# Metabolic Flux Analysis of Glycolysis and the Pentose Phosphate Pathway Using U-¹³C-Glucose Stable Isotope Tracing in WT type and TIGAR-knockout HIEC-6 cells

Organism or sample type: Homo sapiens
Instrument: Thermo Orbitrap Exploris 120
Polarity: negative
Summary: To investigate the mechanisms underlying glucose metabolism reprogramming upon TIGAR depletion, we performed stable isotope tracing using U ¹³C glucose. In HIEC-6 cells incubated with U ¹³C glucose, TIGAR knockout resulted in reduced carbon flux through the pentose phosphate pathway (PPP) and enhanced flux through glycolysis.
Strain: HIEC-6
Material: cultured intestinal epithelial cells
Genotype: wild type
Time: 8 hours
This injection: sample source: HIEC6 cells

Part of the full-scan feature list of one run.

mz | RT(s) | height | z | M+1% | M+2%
116.927 | 357 | 2.5e5 | - | - | -
177.903 | 357 | 2.3e5 | - | - | -
176.895 | 358 | 8.2e5 | - | - | -
191.984 | 358 | 6.0e5 | - | - | -
117.929 | 358 | 1.2e6 | - | - | -
135.895 | 358 | 6.8e5 | - | - | -
118.927 | 358 | 3.1e5 | - | - | -
190.986 | 358 | 2.5e5 | - | - | -
271.926 | 358 | 2.4e5 | 1 | 11 | -
289.033 | 358 | 2.1e5 | - | - | -
192.911 | 359 | 9.0e5 | - | - | -
440.132 | 359 | 4.0e5 | 1 | 18 | -
219.563 | 359 | 1.7e5 | 2 | 27 | -
402.995 | 359 | 2.1e5 | - | - | -
270.889 | 359 | 1.7e5 | - | - | -
189.052 | 360 | 2.2e5 | - | - | -
141.017 | 360 | 9.5e5 | - | - | -
114.934 | 360 | 6.2e5 | - | - | -
273.883 | 360 | 5.9e5 | - | - | -
158.939 | 360 | 7.9e5 | - | - | -
192.911 | 360 | 9.9e5 | - | - | -
238.969 | 361 | 2.1e5 | - | - | -
117.929 | 361 | 1.5e6 | - | - | -
196.904 | 361 | 3.6e5 | - | - | -
274.880 | 361 | 2.0e5 | 1 | 23 | -
114.934 | 361 | 7.6e5 | - | - | -
135.895 | 361 | 7.2e5 | - | - | -
191.984 | 361 | 6.9e5 | - | - | -
177.903 | 361 | 3.4e5 | - | - | -
96.970 | 362 | 1.7e6 | - | - | -
192.911 | 362 | 1.3e6 | - | - | -
158.939 | 362 | 9.6e5 | - | - | -
118.927 | 362 | 3.8e5 | - | - | -
168.989 | 362 | 3.4e5 | - | - | -
176.895 | 362 | 1.2e6 | - | - | -
133.014 | 362 | 2.3e5 | - | - | -
235.979 | 362 | 2.1e5 | - | - | -
114.934 | 363 | 7.5e5 | - | - | -
177.903 | 363 | 3.8e5 | - | - | -
218.958 | 363 | 1.9e5 | - | - | -
236.971 | 363 | 1.3e6 | - | - | -
191.020 | 363 | 2.1e5 | - | - | -
236.953 | 363 | 7.9e5 | - | - | -
536.069 | 363 | 4.5e5 | 1 | 14 | -
99.926 | 363 | 4.2e5 | - | - | -
133.014 | 364 | 3.6e5 | - | - | -
541.086 | 364 | 1.6e5 | - | - | -
158.939 | 364 | 1.2e6 | - | - | -
196.903 | 364 | 5.3e5 | - | - | -
118.927 | 364 | 4.5e5 | - | - | -
242.080 | 364 | 4.0e5 | 1 | 9 | -
201.025 | 364 | 3.3e5 | - | - | -
168.043 | 365 | 1.7e6 | - | - | -
176.895 | 365 | 1.2e6 | - | - | -
191.984 | 365 | 6.9e5 | - | - | -
238.913 | 365 | 1.9e5 | - | - | -
114.934 | 365 | 8.1e5 | - | - | -
135.895 | 365 | 8.0e5 | - | - | -
99.926 | 365 | 4.6e5 | - | - | -
304.979 | 365 | 4.0e5 | 1 | 19 | -
236.977 | 365 | 3.5e5 | - | - | -
118.933 | 365 | 1.6e5 | - | - | -
177.895 | 365 | 2.0e5 | - | - | -
192.911 | 366 | 1.4e6 | - | - | -
314.930 | 366 | 1.7e5 | 1 | 27 | -
265.043 | 366 | 7.4e5 | - | - | -
191.984 | 366 | 5.9e5 | - | - | -
96.960 | 366 | 5.2e5 | - | - | -
316.890 | 367 | 3.5e5 | 1 | 21 | -
218.852 | 367 | 1.7e6 | 1 | 6 | -
199.851 | 367 | 1.5e6 | - | - | -
274.872 | 367 | 6.1e5 | - | - | -
218.858 | 367 | 4.3e5 | - | - | -
168.989 | 367 | 3.4e5 | - | - | -
364.968 | 367 | 2.6e5 | - | - | -
98.956 | 368 | 6.3e5 | - | - | -
200.851 | 368 | 4.1e5 | - | - | -
197.895 | 368 | 3.5e5 | - | - | -
318.868 | 368 | 2.8e5 | 1 | 33 | -
216.847 | 368 | 2.4e5 | - | - | -
276.821 | 368 | 1.6e6 | - | - | -
516.107 | 368 | 1.2e6 | 1 | 20 | 11
278.810 | 368 | 6.6e5 | - | - | -
168.911 | 368 | 2.2e5 | - | - | -
297.829 | 368 | 2.1e5 | - | - | -
261.835 | 368 | 1.5e6 | 1 | 13 | -
98.956 | 368 | 1.2e6 | - | - | -
194.891 | 368 | 7.2e5 | - | - | -
213.899 | 368 | 3.9e5 | - | - | -
178.844 | 368 | 3.6e5 | - | - | -
349.812 | 368 | 2.1e5 | - | - | -
181.881 | 368 | 2.1e5 | - | - | -
97.959 | 368 | 2.0e5 | - | - | -
614.074 | 368 | 1.8e5 | - | - | -
572.026 | 368 | 1.7e5 | 1 | 50 | 44
251.845 | 368 | 1.7e5 | - | - | -
272.829 | 368 | 1.6e5 | - | - | -
250.847 | 368 | 1.6e5 | - | - | -
135.895 | 369 | 1.1e6 | 1 | 6 | 34
257.845 | 369 | 1.0e6 | - | - | -
180.883 | 369 | 9.5e5 | - | - | -
99.926 | 369 | 5.2e5 | - | - | -
177.888 | 369 | 4.9e5 | - | - | -
178.884 | 369 | 4.7e5 | - | - | -
276.842 | 369 | 3.6e5 | - | - | -
181.878 | 369 | 3.0e5 | - | - | -
180.842 | 369 | 2.9e5 | - | - | -
336.878 | 369 | 2.4e5 | 1 | 30 | -
377.993 | 369 | 2.0e5 | - | - | -
98.964 | 369 | 1.9e5 | - | - | -
236.817 | 369 | 1.9e5 | - | - | -
273.827 | 369 | 1.6e5 | - | - | -
202.079 | 369 | 1.0e6 | 1 | 16 | -
234.820 | 369 | 5.0e5 | - | - | -
174.937 | 369 | 4.4e5 | - | - | -
356.787 | 369 | 2.7e5 | - | - | -
404.904 | 369 | 2.7e5 | - | - | -
374.797 | 369 | 2.3e5 | 1 | 27 | -
279.810 | 369 | 1.7e5 | - | - | -
292.837 | 369 | 1.6e6 | 1 | 16 | -
314.785 | 369 | 5.2e5 | - | - | -
277.821 | 369 | 4.7e5 | - | - | -
372.808 | 369 | 3.9e5 | - | - | -
354.798 | 369 | 2.3e5 | 1 | 32 | -
274.826 | 369 | 2.2e5 | - | - | -
376.746 | 369 | 2.1e5 | - | - | -
212.901 | 369 | 1.9e5 | - | - | -
200.859 | 369 | 1.7e5 | - | - | -
373.808 | 369 | 1.6e5 | - | - | -
132.900 | 369 | 5.7e5 | - | - | -
215.859 | 369 | 4.8e5 | - | - | -
219.852 | 369 | 2.3e5 | - | - | -
594.095 | 370 | 3.4e5 | - | - | -
368.077 | 370 | 2.3e5 | - | - | -
176.895 | 370 | 9.1e5 | - | - | -
588.075 | 370 | 2.6e5 | - | - | -
141.017 | 370 | 8.2e5 | - | - | -
238.913 | 370 | 2.2e5 | - | - | -
176.895 | 371 | 1.0e6 | - | - | -
177.903 | 371 | 3.4e5 | - | - | -
141.017 | 371 | 9.1e5 | - | - | -
176.895 | 372 | 1.1e6 | - | - | -
78.959 | 372 | 1.0e6 | - | - | -
118.927 | 372 | 4.2e5 | - | - | -
192.911 | 372 | 1.2e6 | - | - | -
485.199 | 372 | 3.1e5 | - | - | -
176.895 | 373 | 1.1e6 | - | - | -
177.903 | 373 | 3.1e5 | - | - | -
201.025 | 373 | 3.1e5 | - | - | -
98.949 | 373 | 1.6e5 | - | - | -
118.927 | 374 | 3.8e5 | - | - | -
137.892 | 374 | 3.1e5 | - | - | -
194.911 | 374 | 1.7e5 | - | - | -
191.984 | 374 | 6.6e5 | - | - | -
141.017 | 374 | 7.7e5 | - | - | -
114.934 | 374 | 6.8e5 | - | - | -
132.900 | 374 | 3.9e5 | - | - | -
96.970 | 375 | 8.9e5 | - | - | -
275.088 | 375 | 4.0e5 | 1 | 19 | -
134.047 | 376 | 1.3e6 | - | - | -
623.924 | 376 | 2.1e5 | 1 | 21 | -
644.909 | 376 | 1.9e5 | - | - | -
178.884 | 376 | 7.8e5 | - | - | -
194.901 | 376 | 3.1e5 | - | - | -
568.920 | 376 | 1.6e5 | - | - | -
426.022 | 376 | 1.1e6 | - | - | -
482.939 | 376 | 8.6e5 | - | - | -
197.895 | 376 | 7.6e5 | - | - | -
296.820 | 376 | 6.5e5 | - | - | -
280.450 | 376 | 6.1e5 | - | - | -
481.942 | 376 | 5.9e5 | - | - | -
218.942 | 376 | 4.6e5 | - | - | -
566.925 | 376 | 3.4e5 | - | - | -
563.406 | 376 | 3.3e5 | 1 | 21 | -
583.890 | 376 | 3.2e5 | - | - | -
609.961 | 376 | 2.2e5 | 1 | 32 | -
573.399 | 376 | 1.9e5 | 1 | 53 | -
659.885 | 376 | 1.8e5 | - | - | -
544.933 | 376 | 1.8e5 | - | - | -
533.948 | 376 | 1.7e5 | 2 | 100 | -
585.886 | 376 | 1.6e5 | - | - | -
201.025 | 377 | 1.1e6 | 1 | 8 | 16
527.970 | 377 | 6.2e5 | - | - | -
427.851 | 377 | 5.5e5 | - | - | -
621.929 | 377 | 4.8e5 | - | - | -
660.883 | 377 | 3.7e5 | 1 | 28 | 11
622.927 | 377 | 3.2e5 | - | - | -
410.914 | 377 | 2.9e5 | - | - | -
426.854 | 377 | 2.6e5 | - | - | -
516.973 | 377 | 2.1e5 | 2 | 50 | -
545.932 | 377 | 1.9e5 | 2 | 75 | -
643.912 | 377 | 1.9e5 | - | - | -
198.893 | 377 | 1.8e5 | - | - | -
283.458 | 377 | 1.7e5 | - | - | -
625.935 | 377 | 1.6e5 | - | - | -
280.949 | 377 | 1.2e6 | 2 | 22 | -
511.005 | 377 | 1.2e6 | 1 | 7 | -
274.872 | 377 | 1.0e6 | - | - | -
263.475 | 377 | 9.1e5 | 2 | 19 | -
392.903 | 377 | 6.4e5 | - | - | -
562.407 | 377 | 4.3e5 | - | - | -
256.862 | 377 | 3.1e5 | - | - | -
589.975 | 377 | 2.6e5 | - | - | -
483.936 | 377 | 2.3e5 | - | - | -
565.901 | 377 | 1.8e5 | - | - | -
275.872 | 377 | 1.8e5 | - | - | -
264.474 | 377 | 1.6e5 | - | - | -
217.003 | 377 | 5.3e5 | - | - | -
191.020 | 377 | 5.0e5 | 1 | 8 | -
527.958 | 377 | 4.9e5 | 1 | 22 | 15
193.026 | 377 | 3.2e5 | - | - | -
592.996 | 377 | 2.1e5 | - | - | -
297.820 | 377 | 1.8e5 | - | - | -
136.892 | 377 | 1.6e6 | - | - | -
584.888 | 377 | 6.9e5 | - | - | -
197.895 | 377 | 6.4e5 | 1 | 15 | -
567.923 | 377 | 6.3e5 | - | - | -
545.431 | 377 | 3.3e5 | 1 | 42 | -
682.865 | 377 | 2.7e5 | - | - | -
573.898 | 377 | 2.0e5 | - | - | -
525.006 | 377 | 1.8e5 | - | - | -
481.998 | 378 | 1.1e6 | - | - | -
588.981 | 378 | 4.8e5 | - | - | -
111.009 | 378 | 2.3e5 | - | - | -
216.848 | 378 | 1.9e5 | - | - | -
266.909 | 378 | 1.7e5 | - | - | -
191.984 | 378 | 5.0e5 | - | - | -
564.912 | 378 | 1.8e5 | - | - | -
134.047 | 378 | 1.5e6 | - | - | -
481.000 | 378 | 8.7e5 | - | - | -
482.995 | 378 | 3.8e5 | - | - | -
346.982 | 378 | 2.4e5 | - | - | -
666.891 | 378 | 2.2e5 | - | - | -
229.047 | 379 | 2.3e5 | - | - | -
437.992 | 379 | 6.7e5 | 1 | 18 | 12
447.063 | 379 | 2.5e5 | - | - | -
216.859 | 379 | 2.3e5 | - | - | -
386.033 | 379 | 4.4e5 | 1 | 12 | 16
118.927 | 380 | 3.4e5 | - | - | -
141.017 | 381 | 6.9e5 | - | - | -
135.895 | 381 | 8.5e5 | - | - | -
168.989 | 382 | 3.7e5 | - | - | -
191.984 | 382 | 5.2e5 | - | - | -
177.903 | 382 | 2.7e5 | - | - | -
372.808 | 383 | 1.7e5 | - | - | -
402.011 | 383 | 1.6e5 | - | - | -
340.796 | 383 | 1.7e5 | - | - | -
316.779 | 383 | 1.5e6 | 1 | 33 | 10
388.993 | 383 | 4.7e5 | 1 | 16 | -
200.851 | 383 | 3.8e5 | - | - | -
403.008 | 383 | 3.2e5 | 1 | 11 | -
431.963 | 383 | 3.0e5 | - | - | -
314.785 | 383 | 2.5e5 | - | - | -
709.130 | 383 | 2.3e5 | 1 | 20 | 27
271.057 | 383 | 2.2e5 | - | - | -
355.059 | 383 | 1.7e5 | - | - | -
409.981 | 383 | 1.2e6 | - | - | -
376.043 | 383 | 1.1e6 | 1 | 12 | 11
410.978 | 383 | 7.8e5 | 1 | 9 | 9
411.976 | 383 | 5.1e5 | - | - | -
731.112 | 383 | 2.9e5 | 1 | 36 | 15
398.025 | 383 | 2.8e5 | - | - | -
336.051 | 383 | 2.5e5 | - | - | -
219.852 | 383 | 2.5e5 | - | - | -
453.987 | 383 | 2.2e5 | - | - | -
475.968 | 383 | 1.7e5 | - | - | -
376.857 | 383 | 1.6e5 | 1 | 36 | -
296.829 | 384 | 3.5e5 | - | - | -
358.075 | 384 | 2.6e5 | - | - | -
432.960 | 384 | 1.9e5 | - | - | -
340.926 | 384 | 1.8e5 | 1 | 26 | -
117.929 | 384 | 1.4e6 | - | - | -
158.939 | 384 | 1.1e6 | - | - | -
118.927 | 384 | 4.0e5 | - | - | -
137.892 | 384 | 3.5e5 | - | - | -
610.090 | 384 | 2.4e5 | - | - | -
141.017 | 384 | 6.6e5 | - | - | -
176.895 | 385 | 9.3e5 | - | - | -
132.900 | 385 | 4.4e5 | - | - | -
78.959 | 386 | 5.7e5 | - | - | -
135.895 | 386 | 9.9e5 | - | - | -
177.903 | 386 | 3.6e5 | - | - | -
158.939 | 386 | 9.4e5 | - | - | -
199.851 | 386 | 8.8e5 | - | - | -
78.959 | 386 | 5.7e5 | - | - | -
620.020 | 386 | 1.9e5 | - | - | -
114.934 | 387 | 7.6e5 | - | - | -
191.984 | 387 | 5.5e5 | - | - | -
742.068 | 387 | 4.3e5 | - | - | -
682.078 | 387 | 2.1e5 | - | - | -
135.895 | 387 | 9.9e5 | - | - | -
118.927 | 387 | 4.4e5 | 1 | 7 | -
196.904 | 387 | 2.9e5 | - | - | -
681.080 | 387 | 1.6e5 | - | - | -
625.160 | 387 | 3.0e5 | - | - | -
192.911 | 388 | 1.1e6 | - | - | -
117.929 | 388 | 1.5e6 | - | - | -
158.939 | 388 | 8.9e5 | - | - | -
141.017 | 389 | 9.8e5 | - | - | -
190.986 | 389 | 2.2e5 | - | - | -
238.836 | 389 | 1.6e5 | - | - | -
370.923 | 390 | 1.9e5 | - | - | -
213.908 | 390 | 1.7e5 | - | - | -
191.984 | 390 | 6.1e5 | 1 | 9 | -
96.970 | 390 | 4.9e5 | - | - | -
78.959 | 390 | 4.7e5 | - | - | -
118.927 | 390 | 4.2e5 | - | - | -
158.939 | 391 | 9.2e5 | - | - | -
141.017 | 391 | 9.3e5 | - | - | -
238.969 | 391 | 2.1e5 | - | - | -
134.047 | 391 | 2.3e5 | - | - | -
235.979 | 392 | 2.0e5 | - | - | -
135.895 | 392 | 8.8e5 | - | - | -
78.959 | 392 | 4.6e5 | - | - | -
118.927 | 392 | 4.3e5 | - | - | -
176.895 | 393 | 9.3e5 | - | - | -
192.911 | 393 | 1.0e6 | - | - | -
135.895 | 393 | 8.5e5 | - | - | -
141.017 | 394 | 6.6e5 | - | - | -
78.959 | 394 | 4.9e5 | - | - | -
315.894 | 394 | 1.6e5 | - | - | -
176.895 | 395 | 1.0e6 | - | - | -
191.020 | 395 | 4.2e5 | - | - | -
193.026 | 395 | 2.0e5 | - | - | -
340.926 | 395 | 1.8e5 | 1 | 27 | -
376.857 | 395 | 1.7e5 | 1 | 36 | -
388.893 | 395 | 1.7e5 | 1 | 33 | -
316.890 | 395 | 5.7e5 | - | - | -
554.123 | 396 | 1.8e5 | 1 | 27 | 30
284.920 | 396 | 1.6e5 | - | - | -
696.023 | 396 | 1.6e5 | 2 | 73 | -
333.527 | 396 | 5.7e5 | 2 | 37 | -
690.045 | 396 | 5.7e5 | - | - | -
194.901 | 396 | 2.1e5 | - | - | -
74.230 | 396 | 2.0e5 | - | - | -
194.030 | 396 | 1.6e5 | - | - | -
633.127 | 396 | 1.5e6 | 1 | 27 | 25
667.564 | 396 | 3.3e5 | - | - | -
679.055 | 396 | 2.4e5 | 2 | 91 | -
112.012 | 396 | 1.9e5 | - | - | -
538.022 | 396 | 1.9e5 | - | - | -
678.555 | 396 | 1.8e5 | - | - | -
362.994 | 397 | 1.2e6 | - | - | -
655.109 | 397 | 3.5e5 | 1 | 27 | 20
363.992 | 397 | 3.0e5 | - | - | -
668.564 | 397 | 2.7e5 | 1 | 56 | 24
74.119 | 397 | 2.2e5 | - | - | -
74.230 | 397 | 2.0e5 | - | - | -
296.063 | 397 | 1.7e5 | 2 | 28 | -
333.029 | 397 | 1.5e6 | 1 | 15 | 6
272.089 | 397 | 1.3e6 | 1 | 11 | 10
193.026 | 397 | 8.0e5 | - | - | -
361.996 | 397 | 6.8e5 | - | - | -
334.026 | 397 | 6.6e5 | 2 | 22 | -
128.035 | 397 | 5.7e5 | 1 | 11 | 13
338.049 | 397 | 4.7e5 | - | - | -
201.071 | 397 | 4.2e5 | 1 | 20 | 14
96.970 | 397 | 4.1e5 | - | - | -
599.900 | 397 | 3.0e5 | - | - | -
254.078 | 397 | 2.8e5 | - | - | -
671.057 | 397 | 2.7e5 | - | - | -
159.939 | 397 | 2.6e5 | - | - | -
113.015 | 397 | 2.5e5 | - | - | -
631.059 | 397 | 2.1e5 | 1 | 35 | -
604.471 | 397 | 2.1e5 | 1 | 31 | -
133.014 | 397 | 1.7e5 | - | - | -
540.879 | 397 | 1.6e5 | 1 | 37 | -
910.047 | 397 | 1.6e5 | 2 | 84 | -
191.020 | 397 | 1.3e6 | - | - | -
306.072 | 397 | 8.8e5 | 2 | 39 | -
111.009 | 397 | 5.5e5 | - | - | -
306.077 | 397 | 5.4e5 | 1 | 19 | 15
274.872 | 397 | 4.4e5 | - | - | -
178.884 | 397 | 3.4e5 | - | - | -
691.043 | 397 | 2.9e5 | 1 | 59 | -
197.895 | 397 | 2.6e5 | - | - | -
487.978 | 397 | 1.9e5 | - | - | -
143.046 | 397 | 1.7e5 | - | - | -
281.037 | 398 | 7.5e5 | - | - | -
402.995 | 398 | 4.8e5 | - | - | -
306.067 | 398 | 4.7e5 | 2 | 28 | -
380.963 | 398 | 4.0e5 | - | - | -
114.949 | 398 | 3.7e5 | - | - | -
269.436 | 398 | 3.3e5 | - | - | -
615.145 | 398 | 2.2e5 | - | - | -
564.952 | 398 | 2.1e5 | 1 | 27 | -
350.860 | 398 | 2.1e5 | 1 | 38 | -
324.915 | 398 | 1.8e5 | 1 | 33 | -
195.033 | 398 | 1.7e5 | - | - | -
539.879 | 398 | 1.3e6 | - | - | -
689.046 | 398 | 5.6e5 | - | - | -
111.020 | 398 | 3.5e5 | - | - | -
459.912 | 398 | 2.5e5 | - | - | -
427.851 | 398 | 2.2e5 | - | - | -
412.067 | 398 | 1.6e5 | - | - | -
603.472 | 398 | 2.0e5 | 2 | 109 | -
200.851 | 398 | 1.9e5 | - | - | -
307.075 | 398 | 1.7e5 | 2 | 55 | -
78.959 | 398 | 7.8e5 | - | - | -
120.032 | 398 | 1.9e5 | - | - | -
